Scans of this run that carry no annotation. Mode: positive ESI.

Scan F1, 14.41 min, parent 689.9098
• 681.4053 : 43
• 681.3749 : 100
• 667.3272 : 28
• 367.2383 : 42
• 335.1798 : 45
• 203.1214 : 47
• 147.1074 : 7
• 147.0988 : 30
• 75.0430 : 5
• 73.0720 : 5

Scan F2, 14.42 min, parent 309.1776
• 221.1270 : 34
• 145.1019 : 55
• 77.0372 : 100
• 67.0559 : 19
• 59.0521 : 96

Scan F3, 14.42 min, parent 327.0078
• 251.0389 : 14
• 233.0384 : 35
• 215.0246 : 10
• 196.0796 : 19
• 174.9905 : 18
• 171.0843 : 42
• 168.0883 : 24
• 168.0732 : 6
• 168.0613 : 6
• 168.0521 : 12
• 155.0756 : 6
• 154.0645 : 17
• 153.0708 : 34
• 152.0615 : 42
• 98.9863 : 100
• 80.9746 : 31

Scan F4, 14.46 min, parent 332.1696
• 171.0779 : 60
• 157.0883 : 39
• 157.0824 : 87
• 156.8867 : 77
• 127.8914 : 17
• 86.0970 : 100
• 77.0429 : 14

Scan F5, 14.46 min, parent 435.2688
• 399.2437 : 100
• 351.2324 : 78
• 351.2133 : 12
• 277.1825 : 4
• 230.1566 : 11
• 230.1369 : 81
• 212.1313 : 67
• 194.1171 : 28
• 164.1072 : 29
• 154.1211 : 9
• 144.1397 : 12
• 126.0539 : 6
• 117.0560 : 5
• 69.0360 : 9

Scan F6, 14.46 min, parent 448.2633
• 448.2606 : 100
• 430.0750 : 6
• 343.0169 : 10
• 255.2084 : 9
• 224.0515 : 4
• 156.1374 : 49

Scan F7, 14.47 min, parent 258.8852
• 168.0796 : 26
• 167.0665 : 24
• 158.0952 : 74
• 158.0874 : 23
• 157.0821 : 11
• 154.0773 : 11
• 154.0602 : 6
• 143.0742 : 100
• 132.9747 : 26
• 130.0623 : 14
• 117.0498 : 7
• 86.0971 : 20

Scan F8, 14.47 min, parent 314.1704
• 281.0599 : 6
• 225.1249 : 20
• 200.1074 : 11
• 197.1306 : 100
• 169.1348 : 14
• 168.8673 : 5
• 143.0796 : 18
• 131.0047 : 7
• 98.0565 : 4
• 72.0830 : 17
• 55.0567 : 10

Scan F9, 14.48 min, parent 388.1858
• 388.1830 : 17
• 371.1271 : 7
• 371.0972 : 16
• 355.0730 : 75
• 266.9970 : 100
• 254.1599 : 30
• 250.9667 : 47
• 248.9839 : 5
• 222.9419 : 8
• 208.1433 : 22
• 205.0176 : 10
• 147.0618 : 4
• 133.0091 : 18
• 129.0583 : 16
• 111.0471 : 13
• 101.0647 : 3
• 101.0605 : 9
• 86.1012 : 3
• 83.0449 : 3
• 73.0485 : 25

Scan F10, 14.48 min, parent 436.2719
• 382.2486 : 62
• 352.2341 : 100
• 231.1336 : 65
• 230.1349 : 32
• 212.1223 : 31
• 167.0352 : 55
• 149.0219 : 98
• 121.0649 : 12

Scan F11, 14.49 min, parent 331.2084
• 331.2080 : 100
• 313.0258 : 7
• 313.0109 : 5
• 195.0365 : 16
• 128.0621 : 1
• 120.0792 : 3
• 98.9834 : 10

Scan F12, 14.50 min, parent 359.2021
• 210.1249 : 100
• 171.0768 : 45
• 130.0662 : 20
• 86.0912 : 48
• 84.9603 : 32

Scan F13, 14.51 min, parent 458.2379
• 441.2281 : 51
• 327.1408 : 55
• 310.1145 : 32
• 284.1306 : 62
• 256.1109 : 20
• 238.1236 : 85
• 196.0700 : 13
• 185.1159 : 17
• 185.1063 : 100
• 170.0530 : 48
• 159.0910 : 31
• 158.0973 : 46
• 158.0872 : 65
• 156.0794 : 65
• 86.0951 : 17

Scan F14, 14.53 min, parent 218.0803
• 218.0831 : 27
• 200.1258 : 100
• 182.1103 : 24
• 156.0989 : 20
• 134.0929 : 14
• 128.1052 : 6
• 94.0648 : 3
• 84.0822 : 32
• 70.0659 : 8

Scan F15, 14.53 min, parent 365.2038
• 365.2004 : 100
• 266.1317 : 20
• 233.0995 : 25
• 91.0575 : 5

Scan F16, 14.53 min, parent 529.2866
• 400.1914 : 81
• 273.0905 : 100
• 84.0839 : 18

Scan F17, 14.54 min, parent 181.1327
• 181.1292 : 28
• 153.1405 : 20
• 152.0935 : 79
• 151.0815 : 64
• 137.0672 : 100
• 109.0694 : 14
• 108.0842 : 7
• 81.0472 : 51
• 80.0486 : 16
• 55.0201 : 10

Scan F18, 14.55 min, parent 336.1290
• 274.9161 : 4
• 272.1487 : 13
• 272.1261 : 100
• 254.1115 : 13
• 244.0983 : 27
• 229.0899 : 5
• 226.1295 : 4
• 226.1164 : 11
• 216.1024 : 5
• 200.1055 : 5
• 198.1301 : 5
• 198.0874 : 3
• 197.1223 : 5
• 183.1019 : 6
• 171.0837 : 6
• 170.0911 : 5
• 151.1127 : 4
• 143.0952 : 10
• 128.0625 : 3
• 127.0588 : 5
• 123.1192 : 7
• 91.0568 : 3

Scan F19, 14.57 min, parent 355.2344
• 267.0082 : 20
• 266.9883 : 33
• 250.9785 : 34
• 197.1352 : 30
• 197.1221 : 28
• 181.0577 : 4
• 178.9588 : 17
• 166.0702 : 4
• 131.1209 : 4
• 86.0978 : 100
• 84.0438 : 8
• 73.0581 : 5
• 73.0488 : 15

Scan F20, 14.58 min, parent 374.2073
• 374.2102 : 100
• 358.0630 : 17
• 328.1998 : 11
• 328.1806 : 6
• 284.0392 : 5
• 283.0411 : 3
• 275.1479 : 3
• 269.9998 : 14
• 269.9832 : 2
• 269.0072 : 12
• 268.9898 : 4
• 268.0348 : 1
• 268.0151 : 3
• 252.9723 : 2
• 251.9708 : 6
• 213.1438 : 5
• 213.1327 : 11
• 187.1195 : 16
• 172.1084 : 2
• 127.0853 : 10
• 123.0879 : 2
• 120.0847 : 4
• 115.0483 : 3
• 115.0438 : 4
• 98.9853 : 5
• 75.0486 : 5
• 74.0494 : 3
• 73.0483 : 11

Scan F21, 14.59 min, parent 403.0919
• 403.0951 : 100
• 385.1234 : 11
• 385.0806 : 65
• 367.0627 : 6
• 341.1010 : 5
• 341.0816 : 3
• 313.0929 : 14
• 301.0976 : 3
• 296.0742 : 3
• 295.0909 : 33
• 240.0893 : 2
• 213.0682 : 2
• 151.0521 : 3

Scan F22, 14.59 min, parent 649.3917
• 649.3955 : 83
• 603.1305 : 19
• 574.3890 : 6
• 574.3436 : 69
• 461.2820 : 100
• 443.2537 : 39
• 437.2324 : 55
• 433.2871 : 22
• 362.2094 : 10
• 362.2017 : 26
• 344.1953 : 5
• 314.1899 : 9
• 296.2077 : 14
• 296.1907 : 14
• 259.1326 : 17
• 249.1234 : 49
• 221.1427 : 8
• 221.1206 : 22
• 213.1480 : 4
• 185.1745 : 11
• 185.1597 : 4
• 72.0826 : 7

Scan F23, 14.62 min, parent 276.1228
• 230.1182 : 100
• 202.1157 : 41
• 187.0979 : 34
• 186.0921 : 24
• 180.9048 : 7
• 161.0963 : 10
• 159.0813 : 56
• 145.0661 : 13
• 144.0565 : 17
• 136.0733 : 8
• 131.0885 : 19
• 130.8972 : 6
• 116.0540 : 9
• 107.0464 : 28
• 84.9577 : 5

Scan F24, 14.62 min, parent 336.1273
• 336.1292 : 10
• 272.1274 : 100
• 226.1222 : 40
• 200.1137 : 15
• 198.1261 : 7
• 172.0847 : 7
• 156.0842 : 7
• 143.0845 : 17
• 128.0639 : 8

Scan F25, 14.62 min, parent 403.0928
• 403.0950 : 100
• 385.0950 : 2
• 385.0722 : 34
• 367.0812 : 18
• 367.0549 : 6
• 343.1722 : 5
• 343.0886 : 5
• 313.1093 : 3
• 313.0913 : 5
• 295.0883 : 26
• 283.0814 : 3
• 276.0181 : 2
• 213.0799 : 4
• 177.0073 : 8
• 151.0572 : 5
• 131.0005 : 2
• 92.0479 : 3
• 65.0395 : 5

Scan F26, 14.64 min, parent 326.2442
• 281.1830 : 100
• 281.1590 : 15
• 280.1601 : 9
• 280.1418 : 17
• 211.0890 : 8
• 171.8548 : 10
• 166.1211 : 7
• 156.1379 : 80
• 100.0707 : 4
• 97.0695 : 4
• 86.0985 : 7
• 70.0671 : 8
• 59.0514 : 12

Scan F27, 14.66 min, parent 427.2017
• 427.2047 : 100
• 386.1496 : 8
• 381.1519 : 16
• 367.1396 : 91
• 337.1348 : 15
• 327.1060 : 4
• 322.1154 : 45
• 321.1227 : 4
• 321.1046 : 15
• 321.0893 : 51
• 309.1411 : 43
• 309.1264 : 23
• 294.1172 : 24
• 293.1027 : 47
• 282.1238 : 3
• 255.1111 : 13
• 192.0403 : 6

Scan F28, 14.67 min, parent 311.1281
• 311.1314 : 47
• 283.1299 : 5
• 265.1259 : 100
• 248.1303 : 4
• 221.0786 : 42
• 207.0318 : 12
• 207.0223 : 6
• 152.0387 : 7
• 150.9751 : 8
• 149.0277 : 7
• 103.0558 : 11
• 84.9608 : 20
• 71.9555 : 7

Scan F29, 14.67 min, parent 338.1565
• 293.1042 : 43
• 207.0105 : 72
• 176.9885 : 100
• 91.0602 : 48

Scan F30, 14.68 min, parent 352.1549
• 329.1369 : 12
• 311.1366 : 42
• 311.1228 : 58
• 283.1573 : 3
• 283.1289 : 63
• 265.1217 : 100
• 208.0499 : 4
• 150.9790 : 17
• 150.0234 : 6
• 149.0243 : 5
• 84.9590 : 31

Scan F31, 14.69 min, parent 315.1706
• 315.1678 : 78
• 287.1871 : 5
• 269.1659 : 4
• 228.1011 : 5
• 224.1142 : 7
• 200.1050 : 4
• 190.1219 : 100
• 181.0976 : 9
• 172.1122 : 19
• 170.0981 : 4
• 157.0879 : 3
• 153.1024 : 35
• 153.0649 : 6
• 131.0492 : 12
• 120.0821 : 4
• 119.0736 : 24
• 118.0647 : 8
• 103.0560 : 5
• 91.0534 : 3
• 70.0664 : 10

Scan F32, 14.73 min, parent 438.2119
• 438.2117 : 100
• 420.2090 : 26
• 408.2070 : 48
• 395.1994 : 24
• 392.2108 : 12
• 378.1961 : 12
• 378.1721 : 45
• 378.1530 : 23
• 360.1665 : 34
• 333.1487 : 22
• 295.2004 : 5
• 276.1306 : 5
• 265.1468 : 32
• 264.1425 : 96
• 264.1224 : 10
• 237.0669 : 18
• 221.1251 : 48
• 220.1238 : 9
• 220.1008 : 9
• 206.0948 : 45
• 195.0907 : 13
• 191.0863 : 4
• 160.9615 : 11
• 160.0934 : 8

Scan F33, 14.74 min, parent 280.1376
• 262.1354 : 4
• 262.0246 : 6
• 202.0621 : 16
• 202.0429 : 5
• 201.8873 : 4
• 201.0470 : 5
• 174.0625 : 5
• 150.0268 : 100
• 149.0228 : 81
• 122.0341 : 4
• 121.0278 : 6
• 94.0388 : 9
• 93.0445 : 4
• 93.0321 : 7
• 84.9571 : 3
• 65.0409 : 7
• 57.0709 : 8

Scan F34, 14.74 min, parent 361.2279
• 361.2229 : 26
• 316.1761 : 100
• 315.1236 : 32
• 301.1256 : 16
• 214.9163 : 26
• 191.1234 : 6
• 190.1259 : 19
• 120.0746 : 5

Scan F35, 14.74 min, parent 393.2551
• 393.2501 : 100
• 375.1532 : 5
• 347.1817 : 11
• 301.1514 : 2
• 260.8346 : 9
• 206.1071 : 2
• 150.0235 : 8
• 149.0173 : 20
• 72.0903 : 5

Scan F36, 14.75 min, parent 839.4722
• 839.5204 : 12
• 839.4871 : 52
• 839.4564 : 100

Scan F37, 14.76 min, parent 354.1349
• 354.1317 : 50
• 348.0090 : 12
• 318.1107 : 100
• 318.0939 : 53
• 290.1184 : 45
• 272.1068 : 16
• 246.1010 : 23
• 244.1133 : 26
• 234.1406 : 20
• 218.0872 : 10
• 203.0712 : 5

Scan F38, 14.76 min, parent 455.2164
• 455.2170 : 100
• 409.2097 : 15
• 381.1967 : 19
• 349.0417 : 18
• 178.0858 : 33
• 166.9964 : 6
• 86.0991 : 2

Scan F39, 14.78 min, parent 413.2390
• 413.2365 : 100
• 301.1491 : 30
• 189.1213 : 8
• 189.0116 : 16
• 184.1135 : 24
• 184.1003 : 39
• 172.0752 : 15
• 95.0509 : 17
• 86.0963 : 51

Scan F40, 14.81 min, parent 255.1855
• 255.1845 : 100
• 165.9029 : 14
• 151.1283 : 14
• 135.0944 : 5
• 113.9647 : 5
• 105.0693 : 10
• 79.0606 : 4
• 77.0378 : 6
• 56.9668 : 2

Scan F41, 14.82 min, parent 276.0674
• 258.0512 : 20
• 232.0576 : 13
• 232.0446 : 100
• 231.0416 : 45
• 191.0366 : 23
• 188.9096 : 6
• 172.8581 : 28
• 148.9097 : 26
• 148.0250 : 10
• 145.0840 : 15
• 118.0688 : 18
• 91.0595 : 4
• 84.9587 : 18

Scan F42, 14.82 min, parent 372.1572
• 372.1552 : 10
• 356.0772 : 72
• 356.0595 : 10
• 355.1001 : 5
• 282.0461 : 18
• 281.0507 : 7
• 269.9709 : 4
• 268.0017 : 100
• 266.9952 : 56
• 266.0237 : 13
• 266.0138 : 4
• 265.0131 : 9
• 251.9826 : 24
• 251.9635 : 40
• 250.9566 : 21
• 249.9872 : 50
• 248.9949 : 17
• 207.0329 : 17
• 179.9665 : 11
• 150.0433 : 10
• 149.0501 : 7
• 147.0685 : 3
• 114.0386 : 11
• 101.0613 : 7
• 74.0460 : 5
• 73.0486 : 33
• 72.0813 : 6

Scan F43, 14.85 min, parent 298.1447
• 282.0471 : 100
• 280.1544 : 18
• 266.0195 : 37
• 249.9865 : 75
• 248.9838 : 29
• 208.0303 : 23
• 206.0251 : 15
• 193.9728 : 4
• 191.9859 : 15
• 162.0961 : 7
• 150.0884 : 3
• 135.0806 : 9
• 73.0449 : 5
• 55.0547 : 10

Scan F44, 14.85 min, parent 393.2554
• 261.1302 : 100
• 261.1107 : 67
• 151.0379 : 76
• 149.0287 : 76
• 149.0158 : 50
• 121.0881 : 68
• 111.0556 : 22
• 57.0723 : 16

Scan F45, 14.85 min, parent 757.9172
• 757.9197 : 100
• 281.0658 : 6
• 221.0630 : 7

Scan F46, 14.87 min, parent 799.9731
• 799.9780 : 60
• 791.4841 : 46
• 791.4553 : 62
• 791.4294 : 40
• 775.4283 : 15
• 745.4707 : 77
• 745.3975 : 29
• 739.4047 : 38
• 627.7483 : 9
• 599.3584 : 9
• 555.2899 : 100
• 367.2127 : 7
• 335.1700 : 6
• 147.0992 : 22
• 75.0425 : 21
• 73.0688 : 11

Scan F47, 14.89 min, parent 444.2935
• 398.1347 : 88
• 225.0635 : 44
• 195.1046 : 62
• 118.0881 : 16
• 72.0821 : 100

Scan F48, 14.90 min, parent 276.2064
• 259.1771 : 100
• 231.1900 : 28
• 231.1767 : 89
• 230.1220 : 55
• 173.1140 : 43
• 148.9056 : 27
• 145.0747 : 18
• 130.8973 : 17
• 128.0606 : 8
• 120.0708 : 32
• 98.9733 : 7

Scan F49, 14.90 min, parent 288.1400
• 260.1059 : 41
• 201.0151 : 18
• 197.9496 : 18
• 172.8584 : 100
• 130.8868 : 15
• 126.0151 : 14

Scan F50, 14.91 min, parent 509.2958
• 509.2966 : 100
• 297.1290 : 5
• 231.0874 : 12
• 213.1738 : 27
• 185.1602 : 44
• 171.1554 : 4
• 72.0796 : 5

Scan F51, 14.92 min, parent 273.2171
• 273.2192 : 44
• 130.0848 : 30
• 84.9624 : 8
• 84.0804 : 100
• 67.0566 : 5
• 57.0729 : 9

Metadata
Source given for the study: vinegar
Mass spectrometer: Agilent 5977B,  TripleTOF5600
Material: commercial vinegar
Data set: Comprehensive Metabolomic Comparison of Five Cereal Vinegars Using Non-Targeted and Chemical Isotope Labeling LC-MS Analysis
